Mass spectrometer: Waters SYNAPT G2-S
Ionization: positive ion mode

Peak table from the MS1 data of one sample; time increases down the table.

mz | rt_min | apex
379.2426 | 11.67 | 3.3e3
272.9358 | 11.67 | 2.3e3
401.2309 | 11.67 | 2.2e3
331.1873 | 11.67 | 1.6e3
839.0530 | 11.73 | 1.0e4
209.1533 | 11.73 | 6.6e3
843.8491 | 11.73 | 6.6e3
273.1847 | 11.73 | 6.2e3
287.2003 | 11.73 | 6.0e3
843.6520 | 11.73 | 5.3e3
597.3373 | 11.73 | 4.5e3
219.1375 | 11.73 | 3.6e3
347.1822 | 11.73 | 2.7e3
277.1782 | 11.73 | 2.2e3
205.1580 | 11.73 | 1.9e3
840.0570 | 11.81 | 1.2e4
377.2279 | 11.81 | 1.1e4
369.2784 | 11.81 | 1.0e4
606.3128 | 11.81 | 9.3e3
510.3157 | 11.81 | 8.4e3
844.0474 | 11.81 | 7.1e3
532.2973 | 11.81 | 5.6e3
844.2520 | 11.81 | 4.7e3
427.3178 | 11.81 | 3.7e3
289.2147 | 11.81 | 3.0e3
265.1785 | 11.81 | 2.9e3
843.4488 | 11.81 | 2.9e3
840.4451 | 11.81 | 2.6e3
123.1172 | 11.81 | 1.9e3
491.1104 | 11.87 | 1.2e4
335.2187 | 11.87 | 9.9e3
584.3278 | 11.87 | 9.7e3
357.2026 | 11.87 | 9.0e3
484.3063 | 11.87 | 8.2e3
341.2074 | 11.87 | 6.8e3
844.0591 | 11.87 | 6.2e3
560.3307 | 11.87 | 5.6e3
405.1659 | 11.87 | 5.4e3
399.2126 | 11.87 | 5.1e3
395.2940 | 11.87 | 4.8e3
